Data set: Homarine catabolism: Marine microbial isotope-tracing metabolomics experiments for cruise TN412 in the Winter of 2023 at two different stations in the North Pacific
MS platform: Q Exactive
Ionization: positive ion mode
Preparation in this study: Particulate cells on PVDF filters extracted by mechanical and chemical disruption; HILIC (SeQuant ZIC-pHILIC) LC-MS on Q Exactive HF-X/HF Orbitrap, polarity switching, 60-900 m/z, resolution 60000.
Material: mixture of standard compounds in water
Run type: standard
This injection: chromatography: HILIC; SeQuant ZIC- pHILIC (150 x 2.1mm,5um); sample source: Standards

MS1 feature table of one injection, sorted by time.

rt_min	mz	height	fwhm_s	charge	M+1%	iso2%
0.26	188.027	3.3e4	8	-	-	-
0.28	104.071	2.1e5	24	-	-	-
0.28	716.830	5.3e4	32	-	-	-
0.28	114.128	3.4e4	48	-	-	-
0.28	62.061	3.2e4	16	-	-	-
0.29	362.093	1.4e5	49	-	-	-
0.29	215.077	4.6e4	46	-	-	-
0.31	108.081	7.0e4	36	-	-	-
0.31	149.014	5.0e4	29	-	-	-
0.31	288.290	2.7e4	10	-	-	-
0.32	407.150	6.7e4	34	-	-	-
0.32	193.134	2.9e4	7	-	-	-
0.34	208.939	1.3e5	38	-	-	-
0.34	75.094	7.4e4	15	-	-	-
0.36	144.138	2.8e4	6	-	-	-
0.37	486.839	6.9e4	25	-	-	-
0.37	276.915	3.1e4	15	-	-	-
0.39	294.952	2.0e5	87	-	-	-
0.39	130.065	4.1e4	16	-	-	-
0.39	112.421	3.9e4	22	-	-	-
0.39	315.301	2.9e4	16	-	-	-
0.40	81.045	1.2e5	44	-	-	-
0.40	91.030	8.8e4	43	-	-	-
0.40	335.978	7.1e4	49	-	-	-
0.40	570.847	6.9e4	28	-	-	-
0.40	113.118	6.4e4	13	-	-	-
0.40	275.914	4.5e4	36	-	-	-
0.40	104.009	4.4e4	30	-	-	-
0.40	314.903	4.3e4	26	-	-	-
0.40	402.016	3.4e4	20	-	-	-
0.40	96.045	3.3e4	14	-	-	-
0.40	149.117	3.1e4	18	-	-	-
0.40	424.023	2.6e4	5	-	-	-
0.42	144.982	1.3e5	46	-	-	-
0.42	435.182	1.1e5	41	-	-	-
0.42	521.358	5.4e4	35	-	-	-
0.42	106.972	4.8e4	21	-	-	-
0.42	236.922	4.7e4	35	-	-	-
0.42	403.877	3.6e4	7	-	-	-
0.42	141.113	2.9e4	8	-	-	-
0.42	199.181	2.7e4	8	-	-	-
0.43	256.059	7.6e4	76	-	-	-
0.43	252.025	5.0e4	38	-	-	-
0.43	112.050	4.5e4	31	-	-	-
0.43	800.811	3.8e4	31	-	-	-
0.43	188.027	3.4e4	29	-	-	-
0.43	239.149	2.8e4	11	-	-	-
0.43	112.200	2.7e4	6	-	-	-
0.45	446.846	1.2e5	35	-	-	-
0.45	382.130	7.8e4	35	-	-	-
0.45	186.912	3.1e4	20	-	-	-
0.46	428.276	1.8e5	129	1	30	-
0.46	464.883	1.2e5	38	-	-	-
0.46	486.865	9.6e4	36	-	-	-
0.46	169.980	4.2e4	36	-	-	-
0.46	136.112	2.7e4	4	-	-	-
0.46	138.066	2.7e4	9	-	-	-
0.48	380.875	2.1e5	41	-	-	-
0.48	380.900	1.8e5	33	-	-	-
0.48	354.099	1.4e5	91	-	-	-
0.48	548.865	9.5e4	33	-	-	-
0.48	129.139	3.5e4	8	-	-	-
0.48	370.138	3.2e4	7	-	-	-
0.48	332.869	2.8e4	19	-	-	-
0.49	144.927	6.0e4	7	-	-	-
0.49	362.023	5.3e4	26	-	-	-
0.49	694.847	4.0e4	28	-	-	-
0.49	138.969	2.9e4	10	-	-	-
0.51	508.847	4.9e4	38	-	-	-
0.51	400.244	3.1e4	11	-	-	-
0.51	462.916	3.1e4	9	-	-	-
0.51	276.914	3.0e4	7	-	-	-
0.51	336.326	2.6e4	4	-	-	-
0.51	375.971	2.6e4	16	-	-	-
0.51	384.358	2.5e4	8	-	-	-
0.53	610.865	5.0e4	37	-	-	-
0.53	199.181	2.9e4	8	-	-	-
0.53	106.053	2.9e4	14	-	-	-
0.54	102.128	8.5e4	23	-	-	-
0.54	676.811	3.3e4	4	-	-	-
0.54	204.913	3.1e4	13	-	-	-
0.54	82.945	2.7e4	11	-	-	-
0.56	436.342	5.4e4	32	-	-	-
0.56	117.102	2.9e4	6	-	-	-
0.57	212.033	1.4e5	83	-	-	-
0.57	88.113	8.8e4	96	-	-	-
0.59	552.811	4.6e4	36	-	-	-
0.59	215.088	3.3e4	25	-	-	-
0.59	169.950	2.5e4	10	-	-	-
0.61	286.117	1.1e5	69	-	-	-
0.61	228.232	3.4e4	16	-	-	-
0.62	285.181	2.9e4	7	-	-	-
0.64	257.153	9.2e4	94	-	-	-
0.64	358.234	7.4e4	86	-	-	-
0.64	317.997	2.7e4	11	-	-	-
0.65	112.051	5.3e4	16	-	-	-
0.65	654.829	4.2e4	18	-	-	-
0.65	97.040	3.1e4	15	-	-	-
0.65	213.093	3.0e4	87	-	-	-
0.65	294.873	2.9e4	8	-	-	-
